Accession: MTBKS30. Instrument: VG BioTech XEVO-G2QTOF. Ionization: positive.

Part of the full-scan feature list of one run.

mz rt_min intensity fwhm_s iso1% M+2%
317.291 7.54 3.3e2 5 - -
130.010 7.54 2.0e2 4 - -
295.228 7.54 1.9e2 9 - -
284.607 7.54 1.7e2 7 - -
171.141 7.54 1.6e2 5 - -
293.193 7.55 1.6e2 6 - -
553.241 7.56 6.5e2 6 41 -
533.314 7.56 4.2e2 4 - -
139.990 7.56 2.3e2 9 - -
452.256 7.56 1.6e2 6 - -
1002.572 7.56 1.4e2 4 - -
532.303 7.59 6.5e2 5 - -
467.245 7.59 3.0e2 5 - -
485.250 7.59 2.6e2 6 - -
515.277 7.59 2.5e2 6 - -
499.288 7.59 2.3e2 7 - -
560.348 7.59 1.7e2 8 - -
469.254 7.60 7.6e2 9 - -
265.155 7.60 3.5e2 7 - -
531.303 7.60 2.4e2 4 - -
552.238 7.60 1.6e2 4 - -
523.202 7.60 1.6e2 4 - -
327.129 7.61 5.0e2 7 - -
306.618 7.61 3.6e2 6 - -
504.297 7.61 3.1e2 11 - -
488.281 7.61 3.0e2 2 - -
530.308 7.61 2.4e2 4 - -
499.235 7.61 1.5e2 5 - -
480.261 7.61 3.2e2 2 - -
505.291 7.61 1.7e2 6 36 -
533.296 7.61 1.3e2 6 - -
491.298 7.62 7.0e2 6 34 -
479.255 7.62 6.1e2 3 - -
470.268 7.62 2.7e2 3 - -
327.627 7.62 2.4e2 4 - -
431.324 7.62 2.0e2 2 - -
140.995 7.62 1.4e2 3 - -
532.338 7.63 3.7e2 3 - -
531.321 7.63 3.1e2 2 - -
718.387 7.63 3.0e2 4 - -
158.963 7.63 2.9e2 2 - -
203.176 7.63 2.1e2 7 - -
186.962 7.63 1.3e2 2 - -
267.179 7.63 4.5e2 4 - -
437.271 7.63 2.7e2 8 - -
425.305 7.63 2.7e2 4 - -
449.330 7.63 2.4e2 2 - -
295.207 7.63 1.9e2 3 - -
147.076 7.63 1.9e2 2 - -
449.237 7.63 1.6e2 6 - -
503.272 7.63 1.6e2 3 - -
149.931 7.63 1.4e2 7 - -
112.520 7.64 2.1e2 1 - -
147.930 7.64 1.6e2 11 - -
407.294 7.64 1.4e2 2 - -
111.521 7.64 3.3e2 11 - -
525.214 7.64 2.2e2 4 - -
521.254 7.64 1.8e2 4 - -
515.287 7.64 1.8e2 2 - -
417.236 7.65 2.7e2 3 - -
130.008 7.65 2.7e2 12 - -
465.229 7.65 1.6e2 5 - -
171.149 7.65 1.4e2 4 - -
510.245 7.65 1.3e2 5 - -
516.331 7.66 4.7e2 5 41 -
510.230 7.66 3.3e2 3 - -
197.153 7.66 1.3e2 2 - -
509.227 7.67 4.9e2 4 - -
436.255 7.67 4.8e2 6 38 -
489.297 7.67 3.2e2 5 - -
417.245 7.67 3.1e2 7 - -
502.317 7.67 2.1e2 4 - -
167.143 7.67 1.4e2 2 - -
185.153 7.67 1.3e2 4 - -
188.959 7.68 1.6e2 9 - -
418.249 7.68 1.6e2 5 - -
437.245 7.68 1.4e2 4 - -
514.312 7.69 4.1e2 6 42 -
449.321 7.69 1.9e2 6 - -
190.956 7.69 1.6e2 7 - -
293.195 7.69 1.4e2 6 - -
486.279 7.70 3.2e2 6 39 -
489.317 7.70 2.0e2 4 - -
434.237 7.70 1.8e2 4 - -
470.275 7.70 1.5e2 4 - -
283.168 7.71 5.0e2 8 - -
507.213 7.71 3.3e2 5 34 -
505.202 7.71 1.4e2 3 - -
158.002 7.73 3.7e2 4 - -
113.016 7.73 3.0e2 3 - -
110.019 7.73 2.6e2 5 - -
169.975 7.73 1.7e2 3 - -
112.519 7.73 1.7e2 9 - -
176.092 7.73 1.6e2 4 - -
102.035 7.73 1.5e2 4 - -
85.076 7.73 1.5e2 4 - -
131.533 7.73 1.5e2 3 - -
116.071 7.73 1.3e2 5 - -
449.237 7.74 3.0e2 4 - -
431.222 7.74 2.7e2 3 - -
91.502 7.74 2.1e2 3 - -
504.305 7.74 1.4e2 3 - -
211.167 7.74 1.3e2 3 - -
311.200 7.74 4.0e2 8 - -
121.065 7.74 1.9e2 3 - -
172.171 7.74 6.8e2 2 - -
466.325 7.74 1.9e2 1 - -
147.077 7.74 1.6e2 5 - -
195.995 7.75 1.4e2 4 - -
311.204 7.76 3.1e2 5 - -
470.259 7.76 2.7e2 8 - -
265.155 7.76 2.4e2 3 - -
504.290 7.76 2.2e2 5 - -
181.157 7.76 1.5e2 3 - -
433.231 7.76 7.9e2 2 - -
465.321 7.76 4.9e2 4 - -
113.018 7.76 2.0e2 2 - -
511.195 7.76 2.0e2 6 - -
128.108 7.76 1.6e2 4 - -
530.307 7.76 1.4e2 7 - -
521.273 7.77 2.7e2 3 - -
265.165 7.77 2.4e2 2 - -
530.319 7.77 1.5e2 10 - -
526.233 7.77 1.5e2 4 - -
505.295 7.77 1.4e2 3 - -
267.173 7.78 5.3e2 6 - -
111.521 7.78 3.6e2 8 - -
483.334 7.78 2.0e2 2 - -
163.036 7.78 1.8e2 3 - -
128.952 7.78 1.5e2 5 - -
158.004 7.78 3.6e2 4 - -
528.373 7.78 2.1e2 2 - -
417.231 7.78 1.7e2 3 - -
465.314 7.79 3.4e2 3 - -
521.289 7.79 2.8e2 5 - -
434.232 7.79 2.6e2 3 - -
110.021 7.79 1.9e2 4 - -
130.005 7.79 1.5e2 2 - -
469.271 7.80 4.3e2 4 - -
525.224 7.80 3.9e2 5 - -
471.276 7.80 3.6e2 7 - -
487.271 7.80 1.5e2 12 - -
514.323 7.80 1.5e2 2 - -
415.227 7.81 4.0e2 4 40 -
525.214 7.81 3.2e2 3 - -
470.265 7.81 2.5e2 4 - -
509.229 7.81 1.9e2 4 - -
295.203 7.81 2.2e2 3 - -
283.169 7.82 1.9e2 6 - -
112.517 7.82 1.5e2 2 - -
169.085 7.82 5.3e2 17 - -
184.981 7.82 3.3e2 4 - -
434.253 7.82 1.7e2 2 - -
184.986 7.83 3.6e2 9 - -
453.259 7.83 2.3e2 4 - -
158.956 7.83 2.2e2 3 - -
251.202 7.83 2.0e2 5 - -
293.212 7.83 1.9e2 7 - -
199.165 7.83 1.6e2 5 - -
504.305 7.83 1.6e2 2 - -
90.506 7.84 4.4e2 5 - -
158.961 7.84 3.8e2 7 - -
128.108 7.84 2.4e2 1 - -
188.959 7.84 1.8e2 4 - -
116.067 7.84 1.5e2 2 - -
203.179 7.84 1.4e2 3 - -
148.061 7.85 1.8e2 2 - -
169.978 7.85 1.5e2 4 - -
113.016 7.86 2.4e2 3 - -
319.309 7.86 1.8e2 5 - -
528.392 7.86 2.1e2 5 - -
163.036 7.86 1.9e2 5 - -
583.225 7.86 1.7e2 3 - -
147.928 7.86 1.6e2 5 - -
186.981 7.89 2.2e2 11 - -
507.207 7.89 2.1e2 4 - -
673.358 7.89 1.9e2 3 - -
130.049 7.89 3.2e2 6 - -
319.295 7.89 2.5e2 6 - -
213.182 7.89 1.3e2 2 - -
110.019 7.90 2.8e2 3 - -
281.243 7.90 1.7e2 4 - -
140.998 7.90 1.5e2 9 - -
1003.561 7.90 1.4e2 2 - -
295.221 7.90 1.3e2 12 - -
532.331 7.91 4.9e2 4 - -
415.227 7.91 3.9e2 4 - -
283.606 7.91 3.6e2 6 - -
283.241 7.92 4.1e2 2 - -
532.322 7.92 4.1e2 6 45 -
301.253 7.92 2.6e2 2 - -
504.291 7.92 2.4e2 7 - -
957.545 7.92 2.0e2 8 - -
190.956 7.92 2.4e2 4 - -
327.194 7.93 2.9e2 3 - -
514.322 7.93 2.6e2 7 - -
113.018 7.93 1.8e2 3 - -
265.157 7.94 2.3e2 8 - -
293.188 7.94 1.5e2 4 - -
296.125 7.96 7.9e2 9 - -
435.245 7.96 7.2e2 8 - -
489.313 7.96 3.5e2 8 31 -
964.519 7.96 3.4e2 5 - -
297.622 7.96 3.3e2 6 - -
155.086 7.96 3.0e2 6 - -
91.504 7.96 2.7e2 8 - -
249.156 7.96 2.1e2 7 - -
517.322 7.96 1.8e2 9 - -
499.242 7.98 4.7e2 6 - -
276.606 7.98 4.1e2 6 - -
258.633 7.98 3.3e2 6 - -
327.202 7.98 3.2e2 7 - -
493.251 7.98 3.1e2 6 - -
514.314 7.98 2.7e2 7 - -
511.232 7.98 2.4e2 6 - -
502.310 7.98 2.4e2 8 - -
502.324 7.98 2.3e2 6 - -
972.572 7.98 2.3e2 7 - -
1002.579 7.98 2.0e2 6 - -
489.289 7.98 1.8e2 8 - -
147.932 7.98 1.3e2 8 - -
437.264 8.02 5.2e2 6 - -
469.249 8.04 2.6e2 10 - -
111.518 8.04 1.7e2 2 - -
423.285 8.04 1.5e2 7 - -
517.331 8.05 1.9e2 4 - -
147.077 8.05 1.8e2 6 - -
465.319 8.05 2.6e2 3 - -
135.080 8.05 2.1e2 2 - -
223.983 8.05 1.4e2 4 - -
295.226 8.06 1.7e2 9 - -
417.240 8.06 1.4e2 2 - -
112.517 8.06 2.0e2 4 - -
182.963 8.06 1.7e2 2 - -
94.045 8.06 1.4e2 1 - -
296.128 8.06 1.5e2 2 - -
153.127 8.07 1.6e2 9 - -
140.998 8.07 1.4e2 2 - -
453.265 8.07 6.6e2 2 - -
184.984 8.07 4.8e2 18 - -
156.992 8.07 1.8e2 2 - -
163.040 8.07 1.6e2 1 - -
567.227 8.07 1.4e2 9 - -
176.092 8.07 1.4e2 1 - -
112.520 8.08 1.9e2 4 - -
130.049 8.08 2.9e2 3 - -
171.147 8.08 1.7e2 2 - -
285.181 8.08 3.5e2 2 - -
115.964 8.08 1.6e2 2 - -
131.533 8.08 1.5e2 3 - -
176.089 8.09 1.6e2 3 - -
142.121 8.09 1.6e2 7 - -
186.978 8.09 1.5e2 2 - -
517.340 8.09 1.3e2 3 - -
147.930 8.09 1.6e2 4 - -
149.933 8.09 1.5e2 2 - -
251.204 8.09 1.3e2 3 - -
469.261 8.10 3.4e2 3 - -
281.246 8.10 2.8e2 3 - -
141.984 8.10 1.8e2 5 - -
516.323 8.10 2.0e2 8 - -
188.958 8.10 1.6e2 2 - -
203.180 8.10 1.5e2 6 - -
190.956 8.10 1.5e2 2 - -
91.505 8.10 1.4e2 11 - -
129.130 8.11 2.3e2 3 - -
129.127 8.11 3.3e2 5 - -
509.237 8.11 2.2e2 9 - -
283.597 8.11 1.8e2 6 - -
282.597 8.11 1.6e2 4 - -
111.117 8.11 1.5e2 3 - -
295.234 8.11 1.5e2 5 - -
555.351 8.13 1.7e2 10 - -
401.247 8.14 6.7e2 6 - -
926.582 8.14 6.3e2 5 - -
500.330 8.14 5.7e2 9 - -
288.123 8.14 4.7e2 5 32 -
501.334 8.14 3.6e2 6 - -
438.258 8.14 2.9e2 7 - -
420.266 8.17 4.5e2 6 - -
927.570 8.17 4.3e2 8 - -
926.546 8.17 3.7e2 5 - -
961.487 8.17 3.5e2 7 - -
401.254 8.17 3.4e2 10 - -
401.240 8.17 3.3e2 6 - -
924.528 8.17 2.6e2 8 - -
495.232 8.17 1.9e2 5 - -
413.207 8.17 1.8e2 7 - -
199.171 8.17 1.6e2 13 - -
963.486 8.17 1.6e2 6 - -
131.531 8.17 1.5e2 8 - -
451.245 8.19 7.8e2 8 - -
285.185 8.19 7.6e2 11 - -
493.238 8.19 6.6e2 7 - -
269.185 8.19 6.5e2 9 - -
924.563 8.19 6.5e2 6 68 -
940.561 8.19 4.2e2 5 - -
939.556 8.19 4.1e2 4 - -
498.741 8.19 2.8e2 4 - -
90.509 8.19 2.4e2 11 - -
186.981 8.19 2.1e2 6 - -
270.198 8.19 1.6e2 8 - -
539.356 8.19 1.6e2 5 - -
940.526 8.19 1.4e2 7 - -
515.251 8.21 5.9e2 4 - -
451.256 8.21 5.5e2 8 - -
272.109 8.21 4.2e2 6 - -
407.214 8.21 4.1e2 3 - -
308.232 8.21 3.3e2 5 - -
938.553 8.21 3.0e2 5 - -
499.243 8.21 2.8e2 7 - -
553.340 8.21 2.4e2 7 - -
135.082 8.21 2.4e2 10 - -
527.244 8.21 2.2e2 8 - -
540.206 8.21 2.1e2 6 - -
504.304 8.22 4.9e2 9 - -
922.540 8.22 4.2e2 3 66 -
539.336 8.22 1.6e2 7 - -
434.242 8.22 1.3e2 9 - -
509.217 8.22 1.3e2 10 - -
471.261 8.24 1.9e2 5 - -
417.248 8.25 5.0e2 4 - -
409.234 8.25 2.4e2 6 - -
149.133 8.25 1.4e2 11 - -
483.236 8.26 4.0e2 4 - -
433.242 8.26 3.2e2 4 - -
490.312 8.26 2.1e2 5 - -
286.184 8.27 1.9e2 5 - -
190.960 8.27 1.5e2 10 - -
437.255 8.28 2.9e2 3 - -
281.249 8.28 2.0e2 9 - -
141.985 8.31 2.7e2 3 - -
113.016 8.31 2.1e2 7 - -
499.331 8.31 2.0e2 10 - -
295.224 8.31 2.6e2 2 - -
111.519 8.31 2.5e2 13 - -
293.215 8.31 2.2e2 4 - -
156.992 8.31 1.6e2 6 - -
139.988 8.31 3.9e2 22 - -
111.522 8.31 3.5e2 8 - -
148.060 8.31 2.2e2 13 - -
469.256 8.31 2.0e2 3 - -
199.169 8.32 4.3e2 2 - -
90.506 8.32 3.7e2 8 - -
498.334 8.32 3.3e2 2 - -
171.103 8.32 3.0e2 4 - -
223.990 8.32 1.9e2 4 - -
528.284 8.32 1.4e2 4 - -
147.079 8.32 1.3e2 5 - -
115.962 8.32 1.5e2 5 - -
419.243 8.32 1.3e2 2 - -
171.099 8.33 2.7e2 7 - -
128.105 8.33 1.4e2 2 - -
111.116 8.33 3.1e2 5 - -
295.229 8.34 3.0e2 4 - -
498.326 8.34 2.6e2 5 - -
215.176 8.34 1.6e2 5 - -
142.123 8.34 1.5e2 14 - -
158.004 8.34 2.4e2 8 - -
469.247 8.34 2.3e2 2 - -
91.503 8.34 1.9e2 2 - -
493.236 8.34 1.8e2 1 - -
471.287 8.34 1.4e2 1 - -
227.200 8.34 1.7e2 1 - -
186.981 8.35 2.4e2 5 - -
110.021 8.35 2.1e2 7 - -
405.273 8.35 1.7e2 1 - -
156.988 8.35 1.7e2 6 - -
532.329 8.35 1.4e2 15 - -
169.093 8.35 1.4e2 2 - -
184.981 8.35 2.8e2 3 - -
419.268 8.35 1.9e2 2 - -
140.993 8.35 1.5e2 2 - -
525.251 8.36 3.8e2 4 - -
215.182 8.36 2.0e2 4 - -
147.929 8.37 1.9e2 3 - -
251.198 8.37 1.8e2 4 - -
472.311 8.37 1.3e2 3 - -
437.274 8.37 3.5e2 4 - -
350.673 8.37 1.7e2 5 - -
497.314 8.38 7.3e2 4 - -
367.653 8.38 5.7e2 3 - -
499.334 8.38 1.8e2 3 - -
358.157 8.38 1.8e2 4 - -
147.933 8.38 1.4e2 4 - -
147.072 8.38 1.4e2 3 - -
233.190 8.39 4.9e2 3 - -
267.176 8.39 3.8e2 3 - -
500.331 8.39 2.8e2 3 - -
659.364 8.39 7.3e2 4 32 15
694.401 8.39 6.8e2 6 - -
358.161 8.39 3.6e2 3 - -
111.519 8.39 2.6e2 6 - -
297.242 8.39 2.4e2 5 - -
504.311 8.39 2.3e2 4 - -
532.322 8.39 2.3e2 10 - -
706.842 8.39 2.2e2 3 - -
493.232 8.39 1.9e2 3 - -
705.317 8.39 1.8e2 4 - -
455.274 8.39 1.7e2 3 - -
